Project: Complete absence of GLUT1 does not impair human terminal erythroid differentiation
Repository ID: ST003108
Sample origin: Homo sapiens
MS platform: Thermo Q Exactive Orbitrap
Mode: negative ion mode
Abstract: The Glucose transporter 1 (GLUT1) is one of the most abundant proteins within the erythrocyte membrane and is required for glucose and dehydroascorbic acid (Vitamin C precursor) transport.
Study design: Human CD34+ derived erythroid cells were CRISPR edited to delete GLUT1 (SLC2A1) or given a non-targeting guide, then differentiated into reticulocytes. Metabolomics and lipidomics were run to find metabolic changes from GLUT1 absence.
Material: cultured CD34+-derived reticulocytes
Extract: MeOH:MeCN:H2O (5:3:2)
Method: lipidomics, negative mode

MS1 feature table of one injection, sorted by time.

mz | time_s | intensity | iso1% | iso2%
1116.213 | 105 | 1.4e4 | - | -
162.939 | 105 | 1.3e4 | - | -
182.093 | 105 | 1.2e4 | - | -
323.187 | 105 | 6.3e4 | - | -
409.223 | 105 | 4.8e4 | - | -
758.047 | 105 | 4.4e4 | - | -
635.141 | 105 | 4.3e4 | - | -
442.993 | 105 | 2.9e4 | - | -
755.073 | 105 | 2.7e4 | - | -
659.323 | 105 | 2.6e4 | - | -
732.367 | 105 | 2.1e4 | - | -
776.394 | 105 | 1.4e4 | - | -
235.961 | 105 | 1.3e4 | - | -
393.963 | 105 | 1.2e4 | - | -
194.082 | 106 | 1.9e5 | 10 | -
719.344 | 106 | 9.6e4 | 43 | -
506.990 | 106 | 3.4e4 | - | -
534.985 | 106 | 2.6e4 | - | -
392.977 | 106 | 2.6e4 | - | -
349.202 | 106 | 2.0e4 | - | -
722.320 | 106 | 1.7e4 | - | -
222.158 | 106 | 1.3e4 | - | -
191.082 | 106 | 1.2e4 | - | -
289.087 | 106 | 1.2e4 | - | -
131.060 | 106 | 9.2e3 | - | -
261.150 | 106 | 1.7e5 | 19 | -
257.151 | 106 | 1.3e4 | - | -
218.999 | 106 | 1.0e4 | - | -
219.175 | 107 | 2.2e4 | - | -
581.318 | 107 | 1.6e4 | - | -
255.160 | 107 | 1.2e4 | - | -
437.208 | 107 | 9.9e3 | - | -
343.228 | 107 | 1.5e4 | - | -
365.233 | 108 | 5.3e4 | - | -
361.239 | 108 | 2.6e4 | - | -
283.155 | 108 | 2.3e4 | - | -
407.244 | 108 | 9.5e4 | 20 | -
315.254 | 108 | 3.2e4 | - | -
313.239 | 108 | 7.3e4 | - | -
569.349 | 109 | 7.2e4 | 44 | -
325.239 | 109 | 1.2e4 | - | -
217.108 | 109 | 1.2e4 | - | -
270.146 | 109 | 9.8e3 | - | -
243.196 | 109 | 5.8e4 | - | -
465.286 | 109 | 4.7e4 | - | -
467.349 | 109 | 3.4e4 | - | -
201.905 | 109 | 1.3e4 | - | -
201.035 | 109 | 9.0e3 | - | -
489.250 | 110 | 6.6e4 | 36 | -
826.544 | 110 | 4.3e4 | 44 | -
348.276 | 110 | 2.0e4 | - | -
470.324 | 110 | 1.4e4 | - | -
174.933 | 110 | 1.1e4 | - | -
166.039 | 110 | 1.1e4 | - | -
269.176 | 110 | 8.8e3 | - | -
350.126 | 110 | 1.7e5 | - | -
483.275 | 110 | 1.0e5 | 30 | -
197.154 | 110 | 8.1e4 | - | -
347.151 | 110 | 7.6e4 | - | -
241.239 | 110 | 4.3e4 | - | -
617.777 | 110 | 3.6e4 | - | -
515.302 | 110 | 3.0e4 | - | -
289.181 | 110 | 2.5e4 | - | -
279.196 | 110 | 2.2e4 | - | -
775.370 | 110 | 2.0e4 | - | -
373.045 | 110 | 1.5e4 | - | -
1117.211 | 110 | 1.5e4 | - | -
237.973 | 110 | 1.5e4 | - | -
370.923 | 110 | 1.1e4 | - | -
479.276 | 110 | 1.1e4 | - | -
201.061 | 110 | 1.1e4 | - | -
230.977 | 110 | 1.0e4 | - | -
220.109 | 110 | 1.0e4 | - | -
437.254 | 111 | 5.4e4 | - | -
567.260 | 111 | 2.0e4 | - | -
299.026 | 111 | 1.9e4 | - | -
251.165 | 111 | 1.7e4 | - | -
516.273 | 111 | 1.5e4 | - | -
433.218 | 111 | 1.5e4 | - | -
243.124 | 111 | 1.4e4 | - | -
216.853 | 111 | 1.2e4 | - | -
156.894 | 111 | 1.1e4 | - | -
237.978 | 111 | 1.1e4 | - | -
132.044 | 111 | 8.7e3 | - | -
267.197 | 111 | 3.6e4 | - | -
1345.387 | 111 | 2.3e4 | 127 | -
598.444 | 111 | 2.1e4 | - | -
525.665 | 111 | 1.9e4 | 54 | -
355.249 | 111 | 1.6e4 | - | -
208.097 | 111 | 1.3e4 | - | -
430.871 | 111 | 1.3e4 | - | -
280.236 | 111 | 1.0e4 | - | -
217.013 | 111 | 1.0e4 | - | -
214.153 | 111 | 9.3e3 | - | -
189.979 | 111 | 9.1e3 | - | -
350.210 | 112 | 1.3e5 | - | -
497.291 | 112 | 2.5e4 | - | -
315.197 | 112 | 2.5e4 | - | -
382.130 | 112 | 2.3e4 | - | -
428.873 | 112 | 2.0e4 | - | -
922.567 | 112 | 1.4e4 | - | -
382.307 | 112 | 1.2e4 | - | -
197.081 | 112 | 1.1e4 | - | -
152.082 | 112 | 9.8e3 | - | -
257.155 | 113 | 3.4e4 | - | -
379.156 | 113 | 3.1e4 | - | -
239.165 | 113 | 2.0e4 | - | -
183.011 | 113 | 2.0e4 | - | -
513.665 | 113 | 1.8e4 | - | -
179.747 | 113 | 1.6e4 | - | -
178.858 | 113 | 1.4e4 | - | -
146.081 | 113 | 1.0e4 | - | -
321.174 | 113 | 4.2e4 | 27 | -
585.286 | 113 | 1.9e4 | - | -
303.197 | 113 | 1.7e4 | - | -
495.215 | 113 | 1.7e4 | - | -
277.169 | 113 | 1.4e4 | - | -
210.113 | 113 | 1.3e4 | - | -
162.019 | 113 | 1.2e4 | - | -
234.963 | 113 | 8.4e3 | - | -
279.180 | 113 | 2.5e4 | - | -
217.087 | 113 | 1.8e4 | - | -
1158.170 | 113 | 1.3e4 | - | -
196.097 | 113 | 1.3e4 | - | -
267.233 | 113 | 1.2e4 | - | -
271.119 | 113 | 1.0e4 | - | -
171.077 | 113 | 9.9e3 | - | -
567.333 | 114 | 8.5e4 | 38 | -
379.249 | 114 | 6.1e4 | 27 | -
409.260 | 114 | 2.2e4 | - | -
321.207 | 114 | 1.4e4 | - | -
136.039 | 114 | 1.1e4 | - | -
291.197 | 114 | 1.8e5 | 20 | -
501.135 | 114 | 3.0e4 | - | -
191.082 | 114 | 8.9e3 | - | -
209.118 | 114 | 8.9e3 | - | -
467.301 | 115 | 5.1e4 | - | -
235.170 | 115 | 2.8e4 | - | -
507.348 | 115 | 1.9e4 | - | -
211.929 | 115 | 1.7e4 | - | -
244.155 | 115 | 1.1e4 | - | -
255.219 | 115 | 9.3e3 | - | -
318.153 | 115 | 6.4e4 | - | -
305.176 | 115 | 1.9e4 | - | -
133.039 | 115 | 1.1e4 | - | -
270.146 | 115 | 1.1e4 | - | -
224.129 | 115 | 1.0e4 | - | -
285.207 | 116 | 2.3e4 | - | -
835.429 | 116 | 1.8e4 | - | -
222.952 | 116 | 1.3e4 | - | -
257.140 | 116 | 1.2e4 | - | -
392.965 | 116 | 9.6e3 | - | -
182.093 | 116 | 9.1e3 | - | -
297.047 | 116 | 1.6e5 | - | -
429.301 | 116 | 4.1e4 | - | -
305.212 | 116 | 3.3e4 | - | -
298.046 | 116 | 2.8e4 | - | -
299.044 | 116 | 2.5e4 | - | -
481.317 | 116 | 2.0e4 | - | -
407.244 | 116 | 1.9e4 | - | -
167.090 | 116 | 1.0e4 | - | -
363.254 | 116 | 9.3e3 | - | -
314.078 | 116 | 4.6e4 | - | -
281.212 | 116 | 3.3e4 | - | -
315.075 | 116 | 2.7e4 | - | -
242.005 | 116 | 1.2e4 | - | -
399.980 | 116 | 1.0e4 | - | -
319.228 | 117 | 1.0e5 | 22 | -
323.169 | 117 | 6.0e4 | - | -
754.452 | 117 | 2.5e4 | - | -
413.291 | 117 | 1.1e4 | - | -
202.108 | 117 | 1.1e4 | - | -
267.172 | 117 | 1.0e4 | - | -
305.023 | 117 | 9.8e3 | - | -
139.050 | 117 | 8.9e3 | - | -
293.212 | 118 | 1.9e5 | 19 | -
394.152 | 118 | 6.4e4 | - | -
437.291 | 118 | 3.6e4 | - | -
526.673 | 118 | 3.1e4 | 46 | -
321.243 | 118 | 1.7e4 | - | -
422.328 | 118 | 7.1e4 | 33 | -
285.244 | 118 | 3.6e4 | - | -
346.260 | 118 | 1.3e4 | - | -
291.160 | 118 | 1.9e5 | 18 | -
451.270 | 118 | 1.1e5 | 23 | -
509.297 | 118 | 3.7e4 | - | -
567.278 | 118 | 3.7e4 | - | -
913.425 | 118 | 2.9e4 | - | -
327.254 | 118 | 2.7e4 | - | -
279.164 | 119 | 1.6e5 | 17 | -
497.291 | 119 | 1.1e5 | 32 | -
237.978 | 119 | 1.5e4 | - | -
1159.167 | 119 | 1.1e4 | - | -
210.124 | 119 | 1.1e4 | - | -
195.102 | 119 | 9.5e3 | - | -
211.170 | 119 | 1.2e5 | 14 | -
519.296 | 119 | 1.0e5 | 39 | -
492.220 | 119 | 5.8e4 | 48 | -
569.345 | 119 | 5.2e4 | - | -
257.212 | 119 | 4.4e4 | - | -
271.119 | 119 | 1.9e4 | - | -
164.071 | 119 | 1.2e4 | - | -
284.162 | 119 | 1.2e4 | - | -
267.066 | 119 | 1.0e4 | - | -
701.333 | 120 | 1.1e5 | 42 | -
432.179 | 120 | 5.3e4 | - | -
490.354 | 120 | 5.0e4 | - | -
491.212 | 120 | 4.9e4 | 65 | -
448.174 | 120 | 3.8e4 | - | -
352.226 | 120 | 2.0e4 | - | -
519.225 | 120 | 1.8e4 | - | -
321.220 | 120 | 1.6e4 | - | -
501.665 | 120 | 1.4e4 | - | -
185.910 | 120 | 1.4e4 | - | -
229.108 | 120 | 1.1e4 | - | -
413.210 | 121 | 1.2e5 | - | -
477.214 | 121 | 4.1e4 | 45 | -
415.207 | 121 | 3.9e4 | - | -
327.145 | 121 | 2.7e4 | - | -
438.177 | 121 | 2.4e4 | - | -
505.228 | 121 | 2.4e4 | - | -
543.216 | 121 | 1.7e4 | - | -
163.060 | 121 | 1.4e4 | - | -
157.061 | 121 | 1.3e4 | - | -
133.039 | 121 | 1.2e4 | - | -
171.884 | 121 | 1.1e5 | - | -
393.172 | 121 | 1.0e5 | 21 | -
396.146 | 121 | 7.1e4 | - | -
219.875 | 121 | 6.5e4 | - | -
162.061 | 121 | 5.3e4 | - | -
183.011 | 121 | 4.3e4 | - | -
391.198 | 121 | 3.3e4 | - | -
199.115 | 121 | 2.6e4 | - | -
249.892 | 121 | 1.9e4 | - | -
512.235 | 121 | 1.8e4 | - | -
1157.168 | 121 | 1.4e4 | - | -
152.910 | 121 | 1.4e4 | - | -
257.150 | 121 | 1.4e4 | - | -
181.086 | 121 | 1.3e4 | - | -
223.019 | 121 | 1.3e4 | - | -
217.108 | 121 | 1.2e4 | - | -
227.989 | 121 | 1.2e4 | - | -
144.044 | 121 | 1.2e4 | - | -
461.116 | 121 | 1.0e4 | - | -
217.878 | 121 | 1.9e5 | - | -
573.331 | 121 | 1.4e5 | 27 | -
617.358 | 121 | 8.9e4 | - | -
495.381 | 121 | 7.6e4 | - | -
661.384 | 121 | 5.0e4 | - | -
173.881 | 121 | 4.2e4 | - | -
510.220 | 121 | 4.1e4 | - | -
429.213 | 121 | 3.5e4 | - | -
498.355 | 121 | 3.4e4 | - | -
223.170 | 121 | 3.0e4 | - | -
197.906 | 121 | 2.8e4 | - | -
445.296 | 121 | 2.2e4 | - | -
256.200 | 121 | 1.8e4 | - | -
199.901 | 121 | 1.4e4 | - | -
157.050 | 121 | 1.2e4 | - | -
364.226 | 122 | 6.0e4 | - | -
325.078 | 122 | 3.2e4 | - | -
317.212 | 122 | 2.1e4 | - | -
447.224 | 122 | 1.7e4 | - | -
195.855 | 122 | 1.4e4 | - | -
420.243 | 123 | 1.2e5 | 30 | -
347.223 | 123 | 9.2e4 | 22 | -
623.164 | 123 | 4.0e4 | 36 | 68
627.161 | 123 | 1.7e4 | - | -
373.045 | 123 | 1.7e4 | - | -
407.265 | 123 | 8.2e4 | - | -
457.191 | 123 | 4.9e4 | - | -
392.148 | 123 | 4.8e4 | - | -
408.143 | 123 | 3.8e4 | - | -
544.304 | 123 | 2.7e4 | - | -
385.187 | 123 | 2.4e4 | - | -
321.207 | 123 | 1.7e4 | - | -
202.108 | 123 | 1.0e4 | - | -
619.289 | 124 | 1.2e5 | 36 | -
547.307 | 124 | 3.7e4 | - | -
633.176 | 124 | 1.2e4 | - | -
151.039 | 124 | 1.2e4 | - | -
321.243 | 125 | 5.2e4 | - | -
299.223 | 125 | 2.9e4 | - | -
369.312 | 125 | 2.3e4 | - | -
375.291 | 125 | 2.3e4 | - | -
237.113 | 125 | 1.6e4 | - | -
507.273 | 125 | 1.6e5 | 31 | -
531.273 | 125 | 1.4e5 | 34 | -
306.077 | 125 | 6.4e4 | - | -
352.116 | 125 | 5.7e4 | - | -
495.369 | 125 | 5.0e4 | - | -
368.111 | 125 | 3.9e4 | - | -
361.239 | 125 | 1.7e4 | - | -
281.173 | 125 | 7.4e4 | - | -
585.344 | 125 | 6.0e4 | - | -
235.170 | 125 | 6.0e4 | - | -
323.190 | 125 | 5.1e4 | - | -
467.338 | 125 | 2.8e4 | - | -
923.446 | 125 | 1.8e4 | - | -
237.973 | 125 | 1.6e4 | - | -
237.950 | 125 | 1.4e4 | - | -
216.853 | 125 | 1.2e4 | - | -
179.055 | 125 | 1.1e4 | - | -
365.233 | 126 | 9.3e4 | - | -
674.184 | 126 | 9.1e4 | 48 | -
761.391 | 126 | 7.0e4 | 52 | -
555.273 | 126 | 6.7e4 | 26 | -
365.138 | 126 | 6.6e4 | - | -
540.341 | 126 | 6.6e4 | - | -
611.037 | 126 | 6.4e4 | - | -
446.258 | 126 | 5.9e4 | 34 | -
337.185 | 126 | 4.3e4 | - | -
311.150 | 126 | 2.0e4 | - | -
257.103 | 126 | 1.9e4 | - | -
290.969 | 126 | 1.3e4 | - | -
317.161 | 126 | 1.2e4 | - | -
601.339 | 126 | 1.1e4 | - | -
173.045 | 126 | 1.1e4 | - | -
263.165 | 126 | 1.3e5 | 13 | -
567.297 | 126 | 1.2e5 | 39 | -
392.157 | 126 | 8.7e4 | - | -
498.263 | 126 | 8.6e4 | - | -
333.243 | 126 | 7.6e4 | - | -
375.166 | 126 | 5.7e4 | - | -
526.315 | 126 | 4.9e4 | - | -
691.218 | 126 | 3.4e4 | - | -
602.333 | 126 | 2.5e4 | - | -
206.094 | 126 | 1.8e4 | - | -
694.358 | 127 | 4.5e4 | - | -
549.322 | 127 | 3.9e4 | - | -
540.295 | 127 | 3.9e4 | - | -
632.173 | 127 | 3.0e4 | - | -
570.322 | 127 | 1.9e4 | - | -
208.109 | 127 | 1.4e4 | - | -
383.280 | 127 | 1.3e4 | - | -
159.065 | 127 | 1.2e4 | - | -
561.251 | 127 | 4.9e4 | - | -
312.085 | 127 | 4.8e4 | - | -
378.157 | 127 | 4.5e4 | - | -
375.181 | 127 | 3.7e4 | - | -
341.270 | 127 | 3.0e4 | - | -
328.080 | 127 | 1.8e4 | - | -
174.933 | 127 | 1.7e4 | - | -
284.231 | 127 | 1.5e4 | - | -
284.162 | 127 | 1.2e4 | - | -
300.262 | 128 | 4.8e4 | - | -
367.216 | 128 | 3.2e4 | - | -
367.285 | 128 | 1.7e4 | - | -
380.111 | 128 | 2.4e4 | - | -
423.162 | 128 | 1.8e4 | - | -
908.586 | 128 | 1.5e4 | - | -
1115.212 | 128 | 1.4e4 | 89 | -
168.835 | 128 | 1.3e4 | - | -
211.097 | 128 | 1.2e4 | - | -
199.901 | 128 | 1.2e4 | - | -
209.948 | 129 | 1.5e5 | 12 | 17
407.187 | 129 | 9.8e4 | 28 | -
410.162 | 129 | 8.9e4 | - | -
283.228 | 129 | 8.2e4 | - | -
690.215 | 129 | 7.2e4 | - | -
147.789 | 129 | 6.4e4 | - | -
183.011 | 129 | 3.8e4 | - | -
218.876 | 129 | 3.2e4 | - | -
904.556 | 129 | 3.0e4 | 61 | -
416.375 | 129 | 2.9e4 | - | -
197.851 | 129 | 2.2e4 | - | -
679.287 | 129 | 2.0e4 | - | -
425.110 | 129 | 1.8e4 | - | -
246.895 | 129 | 1.8e4 | - | -
570.283 | 129 | 1.7e4 | - | -
144.044 | 129 | 1.5e4 | - | -
648.168 | 129 | 1.3e4 | - | -
690.179 | 129 | 1.3e4 | - | -
164.071 | 129 | 1.1e4 | - | -
172.829 | 129 | 1.1e4 | - | -
139.075 | 129 | 1.1e4 | - | -
162.019 | 129 | 1.0e4 | - | -
455.338 | 129 | 7.2e4 | - | -
339.139 | 129 | 5.3e4 | - | -
363.254 | 129 | 3.3e4 | - | -
225.926 | 129 | 2.2e4 | - | -
170.832 | 129 | 2.1e4 | - | -
347.259 | 129 | 2.1e4 | - | -
433.236 | 129 | 1.9e4 | - | -
411.242 | 129 | 1.8e4 | - | -
523.351 | 129 | 1.8e4 | - | -
502.144 | 129 | 1.8e4 | - | -
223.019 | 129 | 1.5e4 | - | -
267.066 | 129 | 1.4e4 | - | -
298.047 | 129 | 1.3e4 | - | -
239.140 | 129 | 1.2e4 | - | -
250.145 | 130 | 1.9e5 | 16 | -
608.357 | 130 | 7.2e4 | 38 | -
138.018 | 130 | 1.9e4 | - | -
1177.178 | 130 | 1.4e4 | - | -
253.144 | 130 | 1.2e4 | - | -
161.071 | 130 | 1.0e4 | - | -
131.060 | 130 | 1.0e4 | - | -
557.350 | 130 | 1.2e5 | 38 | -
339.182 | 130 | 6.4e4 | - | -
